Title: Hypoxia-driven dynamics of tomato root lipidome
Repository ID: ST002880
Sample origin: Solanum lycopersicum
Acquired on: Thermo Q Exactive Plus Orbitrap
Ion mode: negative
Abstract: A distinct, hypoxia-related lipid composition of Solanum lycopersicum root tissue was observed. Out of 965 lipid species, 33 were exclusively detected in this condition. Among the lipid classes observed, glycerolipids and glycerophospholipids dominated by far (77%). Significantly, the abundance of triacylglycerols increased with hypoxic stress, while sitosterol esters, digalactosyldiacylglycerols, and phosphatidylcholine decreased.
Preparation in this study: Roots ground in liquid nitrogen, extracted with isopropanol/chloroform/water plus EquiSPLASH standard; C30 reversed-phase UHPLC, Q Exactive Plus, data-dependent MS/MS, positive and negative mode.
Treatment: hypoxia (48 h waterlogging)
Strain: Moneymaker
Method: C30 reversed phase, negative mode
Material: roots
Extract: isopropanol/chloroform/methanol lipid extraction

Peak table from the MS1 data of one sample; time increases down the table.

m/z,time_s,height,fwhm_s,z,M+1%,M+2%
116.9195,841,4.0e5,14,-,-,-
112.9449,841,1.5e5,3,-,-,-
212.9103,842,4.2e5,36,-,-,-
766.5395,842,3.1e5,7,1,43,-
113.9249,842,1.8e5,8,-,-,-
112.9801,842,1.5e5,14,-,-,-
146.9220,842,1.0e5,4,-,-,-
130.9277,842,7.0e4,19,-,-,-
682.5241,842,5.4e4,8,-,-,-
113.9875,842,4.6e5,11,-,-,-
786.5294,842,3.7e5,9,1,46,14
226.9781,842,3.4e5,11,1,6,-
685.4816,842,1.8e5,19,1,45,15
258.9008,842,8.2e4,20,-,-,-
156.9800,844,2.4e5,38,1,4,-
160.9173,844,6.2e4,24,-,-,-
113.0233,844,1.8e5,4,-,-,-
145.9301,844,1.1e5,41,-,-,-
100.9245,844,1.1e5,41,-,-,-
145.0495,844,1.8e5,66,-,-,-
160.9728,844,1.4e5,35,-,-,-
112.9802,845,1.6e5,13,-,-,-
112.9458,845,1.4e5,7,-,-,-
118.9255,845,6.2e4,36,-,-,-
159.9778,847,1.6e5,37,-,-,-
113.0237,847,1.4e5,2,-,-,-
146.9223,847,1.2e5,9,-,-,-
113.0228,848,1.4e5,3,-,-,-
113.9875,850,3.8e5,5,-,-,-
112.9458,850,1.2e5,3,-,-,-
134.8934,851,1.4e5,12,-,-,-
136.8904,852,5.7e4,18,-,-,-
134.8937,853,1.7e5,3,-,-,-
731.5333,855,1.2e5,15,-,-,-
146.9223,856,9.3e4,5,-,-,-
954.6594,858,1.9e5,12,1,67,23
778.5606,859,8.8e4,10,1,47,19
113.9875,859,3.7e5,3,-,-,-
567.3821,859,1.7e5,11,1,35,29
773.5340,859,1.4e5,7,1,55,14
951.5130,859,6.5e4,11,1,74,-
121.0281,861,1.4e5,74,-,-,-
112.9804,861,1.3e5,13,-,-,-
103.0386,861,1.1e5,6,-,-,-
113.0235,863,1.7e5,3,-,-,-
112.9805,864,1.4e5,11,-,-,-
112.9457,864,1.4e5,6,-,-,-
582.5104,864,5.4e4,13,1,41,-
754.5396,864,3.6e5,11,1,51,12
799.5582,865,3.0e5,12,1,46,16
113.0224,865,1.4e5,5,-,-,-
650.4980,865,7.2e4,6,1,43,-
761.5341,866,2.5e5,13,-,-,-
411.3845,866,3.0e5,12,1,30,5
112.9446,866,1.1e5,11,-,-,-
867.5456,867,5.7e4,7,1,50,-
113.0232,869,1.6e5,3,-,-,-
762.5374,869,1.2e5,14,1,25,-
146.9225,869,1.1e5,21,-,-,-
100.9322,869,4.3e5,9,-,-,-
431.3531,869,3.7e5,10,1,31,-
113.9875,870,4.5e5,12,-,-,-
842.5921,870,2.3e5,11,1,45,16
112.9803,870,1.5e5,11,-,-,-
602.3469,870,6.1e4,11,-,-,-
113.0223,871,1.2e5,2,-,-,-
601.3435,872,1.6e5,11,-,-,-
603.3403,872,9.6e4,12,-,-,-
113.0227,874,1.5e5,3,-,-,-
825.5739,876,2.8e5,13,1,55,19
112.9805,876,1.4e5,13,-,-,-
705.4562,876,6.6e4,9,1,51,-
893.5614,876,5.9e4,14,-,-,-
963.6265,877,2.0e5,14,1,56,-
637.4690,877,6.1e4,11,1,48,-
100.9322,878,4.3e5,5,-,-,-
113.0229,878,1.5e5,2,-,-,-
787.5513,879,5.5e4,8,-,-,-
112.9803,880,1.5e5,16,-,-,-
587.4683,880,4.3e5,13,1,42,10
549.3682,881,1.2e5,19,-,-,-
117.0179,881,7.3e4,110,-,-,-
112.9808,882,1.5e5,6,-,-,-
479.3741,883,4.2e5,13,1,32,7
391.3562,883,7.1e4,13,1,39,-
146.9224,884,1.1e5,12,-,-,-
867.7445,884,8.1e4,6,1,54,-
433.6617,884,7.7e4,11,1,30,-
578.2915,884,7.7e4,14,-,-,-
113.0228,886,1.6e5,6,-,-,-
389.3776,886,9.8e4,12,-,-,-
533.2943,886,8.0e4,14,1,44,-
112.9805,887,1.5e5,6,-,-,-
112.9450,888,1.3e5,2,-,-,-
158.9899,889,9.5e4,62,-,-,-
989.6420,889,1.6e5,8,1,53,21
113.0236,890,1.5e5,5,-,-,-
812.5451,893,3.2e5,10,-,-,-
690.5080,893,1.3e5,8,1,40,-
112.9444,893,1.2e5,5,-,-,-
113.9875,894,4.8e5,10,-,-,-
117.9350,894,3.5e5,10,-,-,-
593.3515,894,1.9e5,10,1,44,12
271.0160,894,6.7e4,11,-,-,-
162.8924,894,6.4e4,14,-,-,-
190.8876,894,6.3e4,13,-,-,-
342.8550,894,6.1e4,14,-,-,-
112.9801,895,1.8e5,9,-,-,-
813.5480,895,1.5e5,11,1,37,-
160.9173,895,7.1e4,9,-,-,-
261.9142,895,5.6e4,10,-,-,-
156.9800,896,2.6e5,12,1,4,-
142.9278,896,1.9e5,12,-,-,-
145.9301,896,1.5e5,13,-,-,-
100.9245,896,1.3e5,12,-,-,-
134.8934,896,8.8e4,9,-,-,-
130.9277,896,8.1e4,12,-,-,-
118.9228,896,2.2e5,11,-,-,-
113.9249,896,2.2e5,11,-,-,-
133.9223,896,1.9e5,11,1,12,-
222.8777,896,1.9e5,17,-,-,-
112.9453,896,1.6e5,13,-,-,-
749.5339,896,1.6e5,8,1,51,12
219.8781,896,1.3e5,14,-,-,-
220.8770,896,1.3e5,17,-,-,-
101.9323,896,1.3e5,11,-,-,-
114.9327,896,1.3e5,12,-,-,-
258.9008,896,1.2e5,6,-,-,-
218.8774,896,7.3e4,17,-,-,-
213.9101,896,6.5e4,11,-,-,-
200.8581,896,6.0e4,6,-,-,-
303.8985,896,5.8e4,8,1,23,-
131.9143,897,1.0e5,9,-,-,-
770.5704,897,5.9e4,9,-,-,-
145.9256,897,5.7e4,9,-,-,-
101.9400,897,5.5e4,15,-,-,-
112.9799,898,1.7e5,2,-,-,-
113.0227,899,1.9e5,5,-,-,-
127.0387,900,5.4e4,6,-,-,-
112.9462,903,1.4e5,6,-,-,-
792.5765,904,1.5e5,14,1,45,17
754.5395,904,1.2e5,13,1,49,28
583.4733,905,1.5e5,28,-,-,-
628.5311,905,7.3e4,18,1,50,-
103.0386,905,1.1e5,38,-,-,-
857.6111,907,9.1e4,13,-,-,-
113.0231,908,1.5e5,3,-,-,-
584.4769,908,6.2e4,31,-,-,-
239.0595,908,5.8e4,6,-,-,-
112.9458,909,1.2e5,3,-,-,-
856.6076,910,1.5e5,15,-,-,-
103.0386,910,1.0e5,4,1,7,-
113.0239,910,9.9e4,4,-,-,-
652.5137,911,1.7e5,13,-,-,-
113.9875,912,4.2e5,4,-,-,-
584.5261,912,1.5e5,12,1,42,10
112.9804,912,1.4e5,5,-,-,-
989.6421,913,2.2e5,13,1,58,20
113.0236,913,1.2e5,2,-,-,-
813.5759,913,8.0e4,10,1,45,21
653.5173,913,7.4e4,12,1,26,-
113.0226,914,1.7e5,6,-,-,-
113.9875,915,4.5e5,3,-,-,-
113.9875,917,4.6e5,10,-,-,-
131.0337,917,9.8e4,96,-,-,-
744.5462,918,9.1e4,21,1,22,-
743.5432,919,3.8e5,25,-,-,-
820.5984,919,2.3e5,13,1,19,-
112.9454,919,1.5e5,7,-,-,-
128.0340,919,5.8e4,184,-,-,-
863.5655,920,1.3e5,7,1,46,15
180.9723,920,1.1e5,20,-,-,-
977.6422,920,6.9e4,14,-,-,-
113.9248,922,1.8e5,3,-,-,-
112.9802,922,1.6e5,15,-,-,-
146.9224,922,1.5e5,34,-,-,-
705.5123,922,6.0e4,7,-,-,-
149.9357,924,3.7e5,215,-,-,-
113.0230,924,1.6e5,4,-,-,-
197.9625,924,1.1e5,13,-,-,-
261.9142,924,1.0e5,15,-,-,-
113.9248,925,2.0e5,2,-,-,-
342.8550,925,1.4e5,14,-,-,-
117.9177,926,1.3e5,10,-,-,-
112.9457,927,1.5e5,5,-,-,-
134.8934,927,2.3e5,10,-,-,-
113.0236,928,1.7e5,4,-,-,-
476.3826,928,8.4e4,13,1,18,-
294.9503,928,7.1e4,11,-,-,-
146.9222,929,1.1e5,60,-,-,-
341.8574,929,9.6e4,14,-,-,-
699.4975,929,5.9e4,42,-,-,-
117.9350,930,3.5e5,24,-,-,-
113.9248,930,2.5e5,4,-,-,-
844.6076,930,3.7e5,11,1,53,14
134.8934,930,2.6e5,15,-,-,-
113.0227,930,2.0e5,2,-,-,-
271.0161,930,6.9e4,13,-,-,-
475.3793,931,2.6e5,11,-,-,-
103.0386,931,1.1e5,30,-,-,-
131.9144,931,9.7e4,20,-,-,-
112.9805,932,1.7e5,19,-,-,-
112.9804,933,1.6e5,14,-,-,-
814.6063,934,6.5e4,6,1,53,20
112.9449,936,1.6e5,10,-,-,-
121.0281,936,1.3e5,51,-,-,-
158.9898,936,8.4e4,4,-,-,-
113.0224,938,1.7e5,2,-,-,-
749.5341,938,1.6e5,14,1,47,16
112.9461,939,1.3e5,3,-,-,-
643.5503,939,1.3e5,20,1,25,-
158.9898,939,9.4e4,5,-,-,-
738.5073,939,1.1e5,12,-,-,-
116.9196,940,3.8e5,3,-,-,-
113.0228,940,1.8e5,4,-,-,-
112.9804,941,1.6e5,12,-,-,-
642.5468,942,3.0e5,22,-,-,-
930.6598,942,1.9e5,12,1,68,-
112.9449,942,1.5e5,6,-,-,-
113.0217,942,7.1e4,4,-,-,-
769.5585,943,1.2e5,14,-,-,-
103.0386,943,9.8e4,2,-,-,-
768.5552,945,2.2e5,13,-,-,-
117.9349,945,2.9e5,4,-,-,-
112.9803,945,1.9e5,12,-,-,-
112.9459,947,1.6e5,4,-,-,-
113.9248,949,2.7e5,14,-,-,-
138.0184,949,1.2e5,164,-,-,-
113.0228,952,2.0e5,6,-,-,-
547.3617,952,2.0e5,54,-,-,-
100.9245,952,1.6e5,35,-,-,-
112.9803,952,1.7e5,12,-,-,-
113.0237,953,1.6e5,2,-,-,-
775.5501,953,5.9e4,14,-,-,-
190.9203,954,7.5e4,57,-,-,-
844.6075,954,2.3e5,15,-,-,-
145.0859,954,6.5e4,704,-,-,-
112.9456,956,1.7e5,5,-,-,-
845.6109,956,1.4e5,15,-,-,-
703.4773,956,8.7e4,13,1,37,-
589.4840,958,2.4e5,13,1,37,10
113.0228,958,1.9e5,8,-,-,-
112.9804,958,1.9e5,14,-,-,-
100.9245,958,1.6e5,8,-,-,-
738.5503,958,9.5e4,12,1,40,-
117.9177,958,1.9e5,19,-,-,-
826.5608,960,1.2e5,14,-,-,-
856.6075,961,2.4e5,12,1,52,-
666.5294,961,1.1e5,9,1,39,-
598.5419,961,8.1e4,11,1,47,-
112.9802,962,1.8e5,10,-,-,-
206.8826,963,5.5e4,33,-,-,-
112.9463,963,1.3e5,4,-,-,-
756.5562,964,9.7e4,11,-,-,-
832.6076,965,2.5e5,13,1,59,17
158.9897,966,9.9e4,32,-,-,-
129.0544,966,8.6e4,545,-,-,-
801.5737,966,7.9e4,14,1,59,-
101.9400,966,7.3e4,64,-,-,-
160.8916,966,8.2e4,62,-,-,-
118.9228,967,3.5e5,8,-,-,-
113.9248,967,3.4e5,7,-,-,-
133.9223,967,2.8e5,24,-,-,-
145.0495,967,2.0e5,114,-,-,-
548.3649,967,7.9e4,52,-,-,-
142.9278,968,3.0e5,25,-,-,-
199.8504,968,7.6e4,55,-,-,-
102.9305,968,5.8e4,31,-,-,-
113.0233,969,2.1e5,9,-,-,-
112.9803,969,1.8e5,12,-,-,-
138.0184,969,1.2e5,69,-,-,-
103.0386,973,1.2e5,41,-,-,-
134.8934,973,3.0e5,10,-,-,-
212.8490,973,5.8e4,31,-,-,-
145.9301,974,2.1e5,77,-,-,-
136.8904,974,1.0e5,33,-,-,-
535.4156,975,4.9e5,11,1,37,9
113.9248,975,3.6e5,6,-,-,-
112.9804,975,1.8e5,12,-,-,-
259.9006,975,1.1e5,31,-,-,-
101.9227,975,7.0e4,50,-,-,-
143.0702,975,6.2e4,191,-,-,-
134.8934,976,3.3e5,6,-,-,-
827.5903,976,2.3e5,13,1,48,20
112.9459,977,1.6e5,3,-,-,-
134.9206,979,8.9e4,54,-,-,-
330.8570,979,5.9e4,35,-,-,-
156.9800,979,4.5e5,36,-,-,-
258.9007,979,4.4e5,34,-,-,-
113.9248,979,4.1e5,12,-,-,-
118.9228,979,3.7e5,11,-,-,-
112.9803,979,1.8e5,10,-,-,-
200.8582,979,1.5e5,35,-,-,-
112.9450,980,1.6e5,4,-,-,-
117.9177,982,2.3e5,29,-,-,-
101.9323,982,2.2e5,58,-,-,-
131.9144,982,1.7e5,48,-,-,-
160.9173,982,1.4e5,54,-,-,-
763.5496,982,6.6e4,10,1,48,-
333.8559,982,6.1e4,34,-,-,-
115.9152,982,5.9e4,8,-,-,-
130.9277,985,1.4e5,59,-,-,-
944.6749,985,9.7e4,6,-,-,-
146.9206,986,1.7e5,34,-,-,-
118.9228,986,4.0e5,4,-,-,-
133.9223,986,3.4e5,35,-,-,-
142.9278,986,3.3e5,24,-,-,-
100.9245,986,2.4e5,39,-,-,-
113.0231,986,2.1e5,5,-,-,-
112.9804,986,1.9e5,12,-,-,-
213.9101,986,1.6e5,54,-,-,-
303.8984,986,1.1e5,55,-,-,-
210.9159,986,9.4e4,56,-,-,-
160.9344,986,8.3e4,56,-,-,-
112.9798,989,1.5e5,3,-,-,-
756.5554,990,2.1e5,12,-,-,-
173.9253,990,1.1e5,84,-,-,-
158.9897,990,1.1e5,28,-,-,-
585.3774,990,6.8e4,9,1,37,-
112.9804,991,1.7e5,16,-,-,-
757.5589,991,1.0e5,12,-,-,-
112.9463,991,9.8e4,4,-,-,-
137.0232,992,6.7e4,81,-,-,-
334.8546,992,5.9e4,35,-,-,-
294.9503,993,6.2e4,27,-,-,-
115.9236,993,5.6e4,60,-,-,-
336.8556,995,9.2e4,35,-,-,-
112.9803,996,1.6e5,13,-,-,-
112.9448,997,1.5e5,5,-,-,-
807.5398,998,8.6e4,12,1,56,-
693.5464,999,2.2e5,10,1,48,13
744.5552,999,5.8e4,11,-,-,-
113.0228,999,1.6e5,3,-,-,-
257.9085,1000,9.6e4,68,-,-,-
827.5901,1000,6.8e4,11,-,-,-
113.9248,1001,2.3e5,4,-,-,-
180.9723,1001,1.0e5,35,-,-,-
197.9625,1001,1.0e5,41,-,-,-
271.0160,1003,1.0e5,75,-,-,-
112.9453,1006,1.8e5,11,-,-,-
834.6141,1008,1.8e5,11,1,24,-
112.9803,1008,1.7e5,10,-,-,-
113.0239,1008,1.1e5,2,-,-,-
991.6576,1008,8.0e4,12,-,-,-
858.6233,1008,6.0e4,11,1,59,-
112.9804,1009,1.7e5,12,-,-,-
113.0228,1009,2.0e5,4,-,-,-
248.9603,1011,3.8e5,19,1,5,-
722.5555,1011,1.4e5,9,1,37,-
112.9460,1012,1.4e5,7,-,-,-
146.9222,1012,1.0e5,66,-,-,-
756.5556,1012,7.5e4,12,1,64,15
515.4468,1012,6.9e4,9,1,36,-
654.5679,1013,7.2e4,6,1,36,-
113.9249,1014,2.7e5,18,-,-,-
928.6344,1014,2.1e5,9,1,61,16
342.8550,1014,9.8e4,34,-,-,-
341.8573,1014,7.7e4,22,-,-,-
749.4999,1014,6.4e4,11,1,44,-
974.6241,1017,1.7e5,13,1,82,28
615.4993,1017,5.4e4,10,1,49,-
681.5123,1018,9.0e4,11,1,44,-
148.9177,1018,6.8e4,224,-,-,-
637.5049,1018,6.1e4,6,1,28,-
112.9807,1018,1.1e5,2,-,-,-
135.8935,1018,6.0e4,14,-,-,-
117.9177,1019,1.6e5,8,-,-,-
117.9349,1020,4.4e5,2,-,-,-
113.9875,1020,4.3e5,5,-,-,-
849.5888,1020,9.4e4,11,-,-,-
113.0226,1021,1.6e5,3,-,-,-
136.8904,1021,1.6e5,20,-,-,-
459.3845,1021,6.3e4,12,1,30,-
113.9875,1022,4.8e5,2,-,-,-
112.9458,1022,1.4e5,4,-,-,-
212.8490,1023,6.2e4,25,-,-,-
134.8934,1024,4.5e5,7,-,-,-
112.9800,1024,1.6e5,8,-,-,-
714.5074,1024,1.5e5,10,1,43,15
117.9349,1027,3.7e5,3,-,-,-
113.9248,1027,2.5e5,7,-,-,-
113.0223,1027,1.7e5,4,-,-,-
112.9808,1028,1.8e5,5,-,-,-
112.9450,1028,1.7e5,5,-,-,-
112.9803,1030,1.9e5,19,-,-,-
113.0236,1030,1.3e5,4,-,-,-
870.6231,1030,6.4e4,10,1,63,-
113.9248,1031,2.9e5,4,-,-,-
112.9455,1032,1.8e5,3,-,-,-
117.9177,1033,2.0e5,24,-,-,-
113.9248,1033,2.9e5,2,-,-,-
113.0221,1033,1.6e5,2,-,-,-
158.9897,1033,1.1e5,16,-,-,-
142.9278,1034,2.8e5,28,-,-,-
206.8827,1034,5.9e4,14,-,-,-
958.6907,1034,1.1e5,9,1,56,21
160.8916,1034,7.4e4,22,-,-,-
113.9248,1035,3.3e5,13,-,-,-
118.9229,1035,3.2e5,6,-,-,-
112.9457,1035,1.9e5,6,-,-,-
